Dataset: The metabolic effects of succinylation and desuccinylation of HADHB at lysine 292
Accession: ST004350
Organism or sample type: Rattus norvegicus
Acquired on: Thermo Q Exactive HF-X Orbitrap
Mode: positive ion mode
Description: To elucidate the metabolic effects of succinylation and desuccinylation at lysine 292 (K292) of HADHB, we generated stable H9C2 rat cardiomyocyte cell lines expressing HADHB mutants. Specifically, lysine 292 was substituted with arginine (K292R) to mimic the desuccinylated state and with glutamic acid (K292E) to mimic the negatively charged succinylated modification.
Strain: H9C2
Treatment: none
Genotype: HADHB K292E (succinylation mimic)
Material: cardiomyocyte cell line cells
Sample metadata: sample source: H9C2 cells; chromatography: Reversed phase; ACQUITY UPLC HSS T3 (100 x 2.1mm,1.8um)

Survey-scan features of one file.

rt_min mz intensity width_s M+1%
8.77 185.0216 3.1e6 4 -
8.77 98.9620 3.1e6 3 -
8.77 522.3568 3.0e6 5 -
8.77 241.0260 3.0e6 3 -
8.77 158.9726 3.0e6 3 -
8.77 130.0350 2.7e6 4 -
8.77 417.3415 2.6e6 4 -
8.77 445.4076 2.4e6 6 -
8.77 124.5436 1.9e6 7 -
8.78 748.5231 8.8e6 6 59
8.78 121.0235 8.5e6 3 -
8.78 407.7543 8.4e6 6 80
8.78 198.0169 8.1e6 4 -
8.78 478.3282 8.0e6 5 -
8.78 776.5551 7.3e6 5 55
8.78 242.2840 7.0e6 5 -
8.78 199.0139 5.7e6 4 -
8.78 115.9646 5.6e6 4 -
8.78 772.5868 5.6e6 6 40
8.78 393.7391 5.5e6 6 -
8.78 344.2625 5.1e6 8 -
8.78 420.7617 4.8e6 5 46
8.78 412.7748 4.7e6 4 -
8.78 110.0290 4.6e6 4 -
8.78 358.3685 4.3e6 7 -
8.78 385.7532 4.1e6 4 -
8.78 91.0093 3.9e6 3 -
8.78 502.2943 3.9e6 4 -
8.78 718.5315 3.3e6 4 -
8.78 154.9783 3.0e6 6 -
8.78 738.5411 3.0e6 4 -
8.78 675.5396 2.8e6 8 -
8.78 339.2906 2.7e6 4 -
8.78 704.5248 2.7e6 7 -
8.78 389.7265 2.7e6 4 -
8.78 719.5787 2.5e6 5 -
8.78 284.2951 2.3e6 10 -
8.78 506.3613 2.0e6 3 -
8.78 480.3076 2.0e6 7 -
8.78 270.2788 1.9e6 6 -
8.78 583.3250 1.9e6 7 -
8.78 429.2713 1.6e6 6 -
8.78 419.7539 1.5e6 6 -
8.79 137.0462 7.8e6 19 -
8.79 701.5643 5.7e6 9 -
8.79 621.4464 4.1e6 5 -
8.79 270.3158 4.0e6 5 -
8.79 391.7770 3.2e6 7 -
8.79 278.9712 3.1e6 12 -
8.79 721.5597 2.2e6 4 -
8.79 700.5269 1.7e6 6 -
8.80 208.9911 2.8e6 11 -
8.80 83.0638 2.2e6 10 -
8.80 118.0653 2.1e6 6 -
8.80 217.9794 1.8e6 11 -
8.80 504.3428 1.6e6 5 -
8.80 125.5347 1.1e6 6 -
8.82 204.9950 7.6e6 12 -
8.82 146.1656 6.1e6 8 -
8.82 84.0448 6.1e6 32 -
8.82 621.3158 3.9e6 8 -
8.82 129.1387 3.9e6 53 -
8.82 166.0862 2.6e6 18 -
8.82 93.5042 2.6e6 10 -
8.82 621.5730 2.5e6 7 -
8.82 115.0869 2.1e6 8 -
8.82 348.0705 1.9e6 18 -
8.82 528.3090 1.6e6 5 -
8.82 102.5092 1.3e6 5 -
8.83 206.9915 4.0e6 16 -
8.83 116.0153 2.6e6 8 -
8.83 94.5027 9.3e5 6 -
8.84 621.1905 3.4e6 8 -
8.84 150.5055 3.4e6 13 -
8.84 151.5069 1.6e6 13 -
8.84 162.9844 1.0e6 5 -
8.85 338.3422 4.6e6 17 26
8.85 370.3545 3.3e6 9 -
8.85 710.0779 2.8e6 13 -
8.85 149.5055 1.8e6 25 -
8.85 112.8959 1.1e6 5 -
8.85 109.0653 1.1e6 4 -
8.85 98.0607 9.3e5 6 -
8.87 90.0555 6.2e6 25 -
8.87 115.0160 3.8e6 8 -
8.87 709.7947 2.1e6 7 -
8.88 165.9829 4.7e6 32 -
8.88 197.0184 1.4e6 6 -
8.88 113.0713 7.4e5 5 -
8.89 137.5298 3.2e6 31 -
8.89 202.9698 1.1e6 5 -
8.92 591.9814 6.2e6 23 -
8.92 218.9847 2.2e6 46 -
8.92 128.0423 1.1e6 8 -
8.92 153.0405 1.0e6 7 -
8.92 684.1982 8.1e5 7 -
8.93 130.4922 6.5e6 37 -
8.93 296.9259 6.4e6 24 -
8.93 933.4050 3.0e6 7 -
8.94 307.5104 2.8e6 13 -
